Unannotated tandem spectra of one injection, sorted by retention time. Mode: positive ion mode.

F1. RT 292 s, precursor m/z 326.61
|m/z|Int. [%]|
|---|---|
|149.060|100|
|105.034|72|
|150.063|12|
|303.071|6|
|106.037|6|
|311.075|6|
|207.050|3|
|225.060|2|
|304.073|2|
|312.078|2|

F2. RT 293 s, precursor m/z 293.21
|m/z|Int. [%]|
|---|---|
|151.112|100|
|293.210|65|
|275.200|26|
|149.096|16|
|177.127|16|
|163.112|16|
|179.143|15|
|119.086|14|
|137.096|14|
|109.101|14|
|121.101|13|
|247.204|12|
|155.106|11|
|145.101|11|
|133.101|10|
|223.132|10|
|107.086|10|
|131.085|10|
|109.065|10|
|257.189|10|
|223.096|9|
|105.070|9|

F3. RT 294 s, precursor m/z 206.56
|m/z|Int. [%]|
|---|---|
|105.034|100|
|197.012|49|
|179.001|21|
|106.037|4|
|160.991|3|

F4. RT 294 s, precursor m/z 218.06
|m/z|Int. [%]|
|---|---|
|105.034|100|
|197.012|51|
|215.022|17|
|179.001|11|
|106.037|3|
|160.990|2|

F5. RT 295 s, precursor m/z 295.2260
|m/z|Int. [%]|
|---|---|
|249.221|100|
|141.127|95|
|277.216|86|
|119.086|67|
|231.210|62|
|133.101|54|
|161.132|46|
|107.086|42|
|179.143|42|
|109.101|41|
|239.091|36|
|123.117|34|
|193.122|33|
|121.101|32|
|137.096|31|
|147.116|30|
|135.117|29|
|295.226|24|
|105.070|23|
|259.205|23|
|125.096|22|
|149.132|21|

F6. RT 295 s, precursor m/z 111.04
|m/z|Int. [%]|
|---|---|
|102.957|100|
|111.037|86|

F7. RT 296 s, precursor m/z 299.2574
|m/z|Int. [%]|
|---|---|
|109.101|100|
|245.226|71|
|123.117|70|
|141.127|67|
|155.143|67|
|133.101|59|
|111.117|55|
|147.117|48|
|161.132|42|
|107.086|41|
|119.086|38|
|137.132|37|
|121.101|34|
|175.148|33|
|263.236|30|
|135.117|30|
|163.148|28|
|149.132|28|
|105.070|24|
|151.111|23|
|165.127|22|
|137.096|22|

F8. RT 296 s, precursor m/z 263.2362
|m/z|Int. [%]|
|---|---|
|245.226|100|
|263.236|90|
|109.101|52|
|133.101|37|
|161.132|32|
|123.117|30|
|121.101|30|
|147.117|29|
|135.117|26|
|119.086|22|
|175.148|21|
|149.132|21|
|107.086|21|
|163.148|19|
|165.164|16|
|137.132|15|
|189.163|14|
|105.070|14|
|179.179|12|
|151.148|9|
|219.211|9|
|137.096|7|

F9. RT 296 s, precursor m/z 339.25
|m/z|Int. [%]|
|---|---|
|339.250|100|
|283.114|3|

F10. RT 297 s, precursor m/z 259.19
|m/z|Int. [%]|
|---|---|
|125.096|100|
|189.112|62|
|107.086|19|
|171.102|17|
|143.106|16|
|153.090|13|
|135.080|10|
|117.091|3|
|241.194|3|
|109.102|2|

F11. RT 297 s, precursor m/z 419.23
|m/z|Int. [%]|
|---|---|
|187.023|100|
|169.013|63|
|159.029|59|
|141.018|55|
|215.018|16|
|123.008|13|
|225.077|4|
|401.267|3|
|243.086|3|
|249.147|2|

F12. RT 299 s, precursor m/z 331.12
|m/z|Int. [%]|
|---|---|
|149.060|100|
|165.054|92|
|121.028|44|
|105.034|32|

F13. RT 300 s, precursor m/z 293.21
|m/z|Int. [%]|
|---|---|
|293.210|100|
|151.112|19|
|275.200|17|
|149.060|16|
|165.127|15|
|163.111|12|
|149.096|10|
|125.096|8|
|177.127|7|
|247.205|7|
|109.101|7|
|223.132|6|
|121.101|6|
|133.101|6|
|159.117|5|
|119.086|5|
|123.081|5|
|137.096|5|
|131.086|5|
|145.101|5|
|147.117|5|
|107.086|4|

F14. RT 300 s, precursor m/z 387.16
|m/z|Int. [%]|
|---|---|
|341.130|100|
|172.942|73|
|190.953|55|
|154.932|29|
|323.119|28|
|359.140|13|
|136.921|11|
|305.107|3|
|208.963|2|
|261.172|2|

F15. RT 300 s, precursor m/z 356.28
|m/z|Int. [%]|
|---|---|
|296.258|100|
|172.133|88|
|154.122|82|
|169.122|62|
|356.279|61|
|279.231|42|
|196.133|39|
|109.101|37|
|128.143|32|
|261.220|24|
|127.112|24|
|278.247|23|
|338.269|22|
|292.235|22|
|123.117|21|
|135.117|19|
|183.138|16|
|137.096|16|
|251.236|15|
|153.127|15|
|140.107|14|
|155.143|13|

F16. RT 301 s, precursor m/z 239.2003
|m/z|Int. [%]|
|---|---|
|203.179|100|
|109.101|89|
|123.117|51|
|133.101|45|
|221.190|45|
|121.101|39|
|147.117|36|
|137.132|30|
|119.086|28|
|137.096|26|
|107.086|25|
|111.117|24|
|161.132|24|
|105.034|23|
|193.195|23|
|211.205|16|
|135.117|15|
|151.112|15|
|179.179|14|
|105.070|14|
|125.096|10|
|123.080|10|

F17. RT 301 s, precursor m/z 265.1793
|m/z|Int. [%]|
|---|---|
|265.179|100|
|165.091|100|
|147.080|61|
|195.101|53|
|247.169|22|
|125.023|16|
|119.086|14|
|135.080|12|
|123.044|11|
|167.106|9|
|123.080|9|
|109.029|8|
|177.091|8|
|149.096|7|
|205.158|7|
|107.086|6|
|121.101|6|
|137.096|6|
|109.101|5|
|139.039|5|
|212.984|5|
|223.169|5|

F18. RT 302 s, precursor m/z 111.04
|m/z|Int. [%]|
|---|---|
|111.081|100|
|111.044|49|

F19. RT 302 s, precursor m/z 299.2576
|m/z|Int. [%]|
|---|---|
|109.101|100|
|141.127|90|
|155.143|85|
|123.117|70|
|245.226|51|
|133.101|48|
|107.086|44|
|111.117|40|
|147.117|38|
|137.132|34|
|161.132|33|
|121.101|30|
|119.086|29|
|263.237|24|
|253.252|24|
|149.132|24|
|175.148|23|
|163.148|21|
|135.117|21|
|151.112|19|
|105.070|17|
|137.096|16|

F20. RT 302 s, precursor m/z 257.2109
|m/z|Int. [%]|
|---|---|
|109.101|100|
|203.179|65|
|123.117|57|
|121.101|38|
|211.205|36|
|147.117|34|
|137.133|29|
|133.101|27|
|193.195|26|
|119.086|25|
|107.086|24|
|221.189|24|
|111.117|23|
|137.096|21|
|161.132|15|
|135.117|13|
|151.111|10|
|105.070|10|
|151.148|8|
|123.080|8|
|165.127|5|
|139.112|4|

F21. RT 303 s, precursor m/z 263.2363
|m/z|Int. [%]|
|---|---|
|245.226|100|
|263.236|96|
|109.101|52|
|133.101|36|
|121.101|35|
|147.117|34|
|123.117|28|
|161.132|28|
|119.086|27|
|135.117|25|
|107.086|25|
|149.132|24|
|175.148|21|
|163.148|19|
|105.070|15|
|137.132|13|
|189.163|13|
|165.164|12|
|179.179|9|
|219.210|8|
|177.164|7|
|137.096|7|

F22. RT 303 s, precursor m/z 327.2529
|m/z|Int. [%]|
|---|---|
|193.122|100|
|291.231|90|
|327.251|86|
|109.101|82|
|245.226|57|
|125.096|55|
|107.086|53|
|121.101|42|
|263.237|39|
|123.117|39|
|133.101|36|
|147.116|36|
|111.117|36|
|291.195|31|
|149.132|31|
|161.132|30|
|135.117|29|
|119.086|29|
|175.148|25|
|165.091|25|
|137.132|24|
|151.112|22|

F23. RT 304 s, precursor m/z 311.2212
|m/z|Int. [%]|
|---|---|
|293.210|100|
|247.205|24|
|275.200|14|
|149.096|10|
|179.143|8|
|163.112|6|
|109.101|6|
|121.101|6|
|109.065|6|
|107.086|6|
|167.106|6|
|127.112|6|
|125.096|5|
|209.117|4|
|131.085|4|
|133.101|4|
|165.127|4|
|145.101|4|
|105.070|4|
|135.117|3|
|139.112|3|
|153.054|3|

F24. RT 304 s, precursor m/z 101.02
|m/z|Int. [%]|
|---|---|
|101.024|100|
|101.060|19|
|101.079|11|
|101.071|3|

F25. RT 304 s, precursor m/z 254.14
|m/z|Int. [%]|
|---|---|
|249.064|100|
|231.053|62|
|174.991|43|
|193.002|31|
|109.102|11|
|237.148|10|
|149.048|9|
|110.105|9|
|156.980|9|
|213.042|5|
|142.131|5|
|156.146|5|
|141.127|4|
|124.120|4|
|153.091|3|
|138.135|3|
|155.143|3|
|146.997|3|
|218.200|3|
|231.074|3|
|131.038|3|
|123.117|3|

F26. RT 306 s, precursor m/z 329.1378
|m/z|Int. [%]|
|---|---|
|163.075|100|
|149.060|77|
|119.049|34|
|105.034|14|
|155.070|3|

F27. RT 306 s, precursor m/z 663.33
|m/z|Int. [%]|
|---|---|
|663.331|100|
|249.109|51|
|475.229|44|
|437.214|26|
|211.094|13|
|227.127|10|
|189.112|3|
|125.096|2|
|163.111|1|
|453.247|1|
|171.102|1|
|231.099|1|

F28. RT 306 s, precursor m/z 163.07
|m/z|Int. [%]|
|---|---|
|139.982|100|
|119.049|87|
|105.034|39|
|116.966|26|
|109.065|3|
|107.086|2|

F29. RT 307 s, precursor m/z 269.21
|m/z|Int. [%]|
|---|---|
|141.091|100|
|109.101|48|
|251.200|32|
|135.117|26|
|151.112|25|
|121.101|22|
|137.096|22|
|127.112|19|
|107.086|18|
|123.117|18|
|153.127|15|
|133.101|15|
|119.085|14|
|233.189|12|
|149.133|11|
|159.117|10|
|269.210|9|
|155.107|8|
|167.143|7|
|205.194|7|
|209.190|7|
|223.206|7|

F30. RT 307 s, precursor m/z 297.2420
|m/z|Int. [%]|
|---|---|
|121.101|100|
|135.117|72|
|109.101|69|
|279.232|59|
|261.221|52|
|107.086|48|
|123.117|47|
|141.127|43|
|149.132|41|
|183.138|34|
|243.210|32|
|137.132|31|
|233.226|29|
|147.117|20|
|111.081|19|
|131.086|18|
|125.096|18|
|149.096|17|
|145.101|17|
|173.132|17|
|133.101|17|
|161.132|17|

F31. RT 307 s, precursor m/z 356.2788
|m/z|Int. [%]|
|---|---|
|142.159|100|
|296.258|72|
|356.279|25|
|184.169|22|
|261.221|20|
|278.247|14|
|338.268|13|
|121.101|9|
|128.143|8|
|279.231|8|
|233.226|8|
|135.117|8|
|167.143|7|
|109.101|6|
|320.258|5|
|149.133|5|
|172.133|5|
|179.034|5|
|154.122|4|
|107.086|4|
|243.210|4|
|140.107|3|

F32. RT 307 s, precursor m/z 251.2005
|m/z|Int. [%]|
|---|---|
|141.091|100|
|137.096|78|
|151.111|69|
|109.101|60|
|251.200|37|
|135.117|35|
|121.101|34|
|107.086|29|
|195.115|27|
|123.117|22|
|119.085|19|
|149.132|18|
|127.112|14|
|133.101|14|
|191.179|13|
|233.189|12|
|159.117|12|
|111.081|11|
|149.096|11|
|147.117|11|
|145.101|9|
|131.085|9|

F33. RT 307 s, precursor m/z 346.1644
|m/z|Int. [%]|
|---|---|
|163.075|100|
|149.060|72|
|119.049|24|
|105.034|7|

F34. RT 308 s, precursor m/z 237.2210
|m/z|Int. [%]|
|---|---|
|219.210|100|
|237.221|88|
|135.117|67|
|121.101|61|
|149.132|61|
|109.101|48|
|107.086|35|
|123.117|30|
|163.148|29|
|137.132|23|
|109.065|18|
|111.117|13|
|111.081|12|
|177.163|10|
|125.096|10|
|139.112|8|
|151.148|6|
|153.127|6|
|127.111|5|
|167.143|5|
|191.180|4|
|125.132|3|

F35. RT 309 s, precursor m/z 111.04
|m/z|Int. [%]|
|---|---|
|111.081|100|
|111.044|39|
|111.092|21|

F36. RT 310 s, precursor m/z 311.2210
|m/z|Int. [%]|
|---|---|
|293.210|100|
|247.205|27|
|111.044|24|
|275.200|17|
|153.127|16|
|229.195|15|
|109.101|9|
|125.096|9|
|135.080|8|
|107.086|7|
|133.101|7|
|131.085|7|
|149.132|6|
|149.096|6|
|135.117|6|
|121.101|6|
|209.153|5|
|159.117|5|
|147.116|5|
|101.024|5|
|181.159|5|
|191.143|4|

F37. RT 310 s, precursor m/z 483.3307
|m/z|Int. [%]|
|---|---|
|429.299|100|
|123.080|85|
|447.309|58|
|401.304|50|
|419.315|49|
|189.112|40|
|125.096|30|
|383.293|21|
|465.321|20|
|411.289|19|
|287.199|17|
|307.225|14|
|171.101|13|
|293.210|12|
|277.216|12|
|291.231|12|
|153.091|10|
|319.227|9|
|107.086|8|
|259.203|8|
|135.080|7|
|163.075|7|

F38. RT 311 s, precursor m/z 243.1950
|m/z|Int. [%]|
|---|---|
|197.190|100|
|109.102|23|
|123.117|12|
|225.184|12|
|133.101|10|
|165.164|8|
|119.086|8|
|187.148|8|
|159.116|7|
|147.116|5|
|197.011|4|
|189.164|4|
|107.086|4|
|125.096|3|
|173.134|3|
|145.101|3|
|207.175|2|
|201.164|2|
|215.023|2|
|143.106|2|
|105.071|2|
|131.085|2|

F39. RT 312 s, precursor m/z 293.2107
|m/z|Int. [%]|
|---|---|
|293.211|100|
|275.200|43|
|247.205|40|
|151.112|26|
|149.096|23|
|107.086|20|
|133.101|19|
|177.127|19|
|163.112|19|
|165.127|16|
|135.080|16|
|109.101|16|
|121.101|15|
|135.117|15|
|137.096|14|
|193.158|13|
|131.086|13|
|123.081|13|
|119.086|12|
|145.101|12|
|159.117|11|
|223.133|11|

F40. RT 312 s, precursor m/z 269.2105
|m/z|Int. [%]|
|---|---|
|125.096|100|
|141.127|66|
|121.101|53|
|251.200|53|
|223.205|49|
|135.117|46|
|155.106|46|
|107.086|44|
|109.101|37|
|135.081|37|
|123.117|34|
|205.195|33|
|233.190|30|
|215.179|28|
|149.133|23|
|155.143|21|
|149.096|18|
|131.086|15|
|133.101|15|
|159.117|13|
|191.179|12|
|119.086|11|

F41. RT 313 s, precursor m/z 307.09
|m/z|Int. [%]|
|---|---|
|163.075|100|
|105.034|34|
|307.093|15|
|149.060|15|
|195.101|11|
|261.185|4|
|289.178|4|
|223.096|3|
|191.106|2|
|107.086|2|

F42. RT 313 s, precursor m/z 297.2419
|m/z|Int. [%]|
|---|---|
|109.101|100|
|121.101|92|
|279.231|90|
|135.117|85|
|107.086|71|
|149.132|66|
|261.221|63|
|123.117|57|
|137.132|44|
|243.210|43|
|125.096|34|
|147.117|32|
|133.101|30|
|159.116|30|
|111.081|29|
|149.096|28|
|233.226|27|
|173.132|27|
|151.148|26|
|163.148|26|
|131.085|25|
|135.081|24|

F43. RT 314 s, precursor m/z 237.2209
|m/z|Int. [%]|
|---|---|
|219.211|100|
|237.221|97|
|135.117|81|
|121.101|67|
|149.132|51|
|109.101|49|
|107.086|44|
|123.117|37|
|163.148|34|
|137.132|22|
|111.081|16|
|177.163|15|
|125.060|14|
|111.117|14|
|113.060|12|
|139.112|11|
|125.097|10|
|151.148|9|
|153.127|8|
|209.190|6|
|167.106|6|
|191.179|5|

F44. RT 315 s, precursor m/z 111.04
|m/z|Int. [%]|
|---|---|
|101.619|100|

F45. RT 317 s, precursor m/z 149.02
|m/z|Int. [%]|
|---|---|
|105.034|100|
|149.023|27|
|121.029|4|

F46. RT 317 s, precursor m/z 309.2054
|m/z|Int. [%]|
|---|---|
|165.091|100|
|291.195|79|
|179.106|70|
|245.189|59|
|193.122|54|
|263.200|42|
|171.101|35|
|109.101|35|
|107.086|34|
|125.096|27|
|135.080|24|
|151.112|23|
|153.090|20|
|177.127|17|
|273.185|16|
|175.112|10|
|205.159|9|
|145.101|7|
|171.116|5|
|149.060|5|
|165.127|4|
|111.081|4|

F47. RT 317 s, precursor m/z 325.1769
|m/z|Int. [%]|
|---|---|
|156.990|100|
|138.979|31|
|213.052|19|
|110.984|3|

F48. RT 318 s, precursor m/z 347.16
|m/z|Int. [%]|
|---|---|
|291.096|100|
|235.034|72|
|347.158|65|
|155.068|30|
|207.101|30|
|105.034|14|
|291.156|9|
|163.075|7|
|160.960|6|
|195.101|5|
|151.039|2|
|178.972|2|
|189.090|2|

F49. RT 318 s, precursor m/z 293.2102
|m/z|Int. [%]|
|---|---|
|247.205|100|
|293.210|51|
|149.096|37|
|179.143|34|
|127.112|26|
|275.200|21|
|163.112|13|
|131.085|12|
|109.102|11|
|121.101|10|
|130.979|10|
|151.111|10|
|150.984|9|
|195.137|9|
|229.194|8|
|135.080|8|
|212.984|8|
|107.086|8|
|119.086|7|
|145.101|7|
|253.016|7|
|105.070|7|

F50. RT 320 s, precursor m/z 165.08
|m/z|Int. [%]|
|---|---|
|107.040|100|
|165.081|99|
|106.037|79|
|105.034|77|
|141.978|12|
|119.085|3|
|109.101|2|
|147.117|2|

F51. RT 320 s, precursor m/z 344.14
|m/z|Int. [%]|
|---|---|
|163.075|100|
|105.034|100|
|164.079|98|
|106.037|55|

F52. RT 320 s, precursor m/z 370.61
|m/z|Int. [%]|
|---|---|
|105.034|100|
|163.075|50|
|253.015|13|
|235.005|9|
|106.037|8|
|164.079|6|
|285.008|5|
|357.041|5|
|130.979|4|
|182.974|3|

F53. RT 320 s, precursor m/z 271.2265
|m/z|Int. [%]|
|---|---|
|109.101|100|
|123.117|68|
|111.117|43|
|217.195|39|
|135.117|38|
|207.211|37|
|121.101|35|
|137.132|34|
|147.117|32|
|161.132|30|
|133.101|27|
|271.226|26|
|225.221|24|
|151.148|21|
|149.132|20|
|235.206|20|
|107.086|17|
|153.127|13|
|111.081|12|
|175.148|12|
|119.086|12|
|165.128|12|

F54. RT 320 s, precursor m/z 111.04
|m/z|Int. [%]|
|---|---|
|111.081|100|
|111.092|46|
|111.044|32|

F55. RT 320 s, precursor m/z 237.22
|m/z|Int. [%]|
|---|---|
|237.221|100|
|219.210|99|
|135.117|90|
|121.101|64|
|149.132|58|
|109.101|49|
|107.086|38|
|163.148|35|
|123.117|35|
|137.132|24|
|111.117|17|
|111.081|14|
|177.164|13|
|125.096|10|
|219.138|9|
|153.127|8|
|219.090|7|
|139.111|6|
|151.148|6|
|182.106|3|
|167.143|3|
|173.100|3|

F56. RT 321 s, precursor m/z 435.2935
|m/z|Int. [%]|
|---|---|
|155.070|100|
|163.133|42|
|145.122|28|
|173.081|19|
|107.071|18|
|111.044|17|
|157.086|16|
|217.107|13|
|101.096|9|
|261.133|7|
|317.195|6|
|255.158|3|
|127.075|2|
|199.096|2|
|129.055|2|
|407.161|2|

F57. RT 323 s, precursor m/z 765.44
|m/z|Int. [%]|
|---|---|
|765.437|100|
|577.334|39|
|351.214|23|
|437.213|18|
|211.094|9|
|227.127|8|
|609.327|2|
|665.349|2|
|125.096|2|
|189.112|2|
|747.415|1|
|351.177|1|
|251.124|1|
|477.247|1|
|171.101|1|
|421.223|1|
|151.112|1|
|333.204|1|

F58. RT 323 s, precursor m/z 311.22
|m/z|Int. [%]|
|---|---|
|247.205|100|
|141.127|26|
|293.210|24|
|107.086|19|
|275.200|18|
|135.080|16|
|125.059|15|
|109.101|14|
|123.117|12|
|121.101|11|
|131.085|10|
|153.055|8|
|209.116|8|
|265.216|8|
|125.096|7|
|119.086|7|
|127.112|7|
|133.101|7|
|149.096|6|
|105.070|6|
|117.070|6|
|149.132|6|

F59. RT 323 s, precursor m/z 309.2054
|m/z|Int. [%]|
|---|---|
|245.190|100|
|291.195|39|
|193.122|31|
|263.200|25|
|179.106|19|
|151.111|11|
|309.205|10|
|125.060|7|
|109.101|6|
|147.080|6|
|119.086|6|
|127.112|5|
|273.185|5|
|143.070|5|
|107.086|4|
|147.117|3|
|109.028|3|
|165.127|3|
|133.101|3|
|131.085|3|
|175.112|3|
|167.143|3|

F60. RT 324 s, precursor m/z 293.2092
|m/z|Int. [%]|
|---|---|
|293.209|100|
|247.205|81|
|141.127|24|
|275.201|20|
|151.112|15|
|135.080|12|
|149.096|10|
|163.111|10|
|107.086|10|
|109.101|10|
|123.080|10|
|229.195|9|
|133.101|8|
|123.117|8|
|105.070|7|
|177.127|7|
|131.085|7|
|121.101|7|
|257.189|7|
|135.117|6|
|159.116|6|
|193.159|6|

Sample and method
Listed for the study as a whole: Homo sapiens, Felis catus
Acquired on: qExactive
Method: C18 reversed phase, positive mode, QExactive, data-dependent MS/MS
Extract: 70% methanol swab extract
Title: Fermentation Festival Samples GNPS
Repository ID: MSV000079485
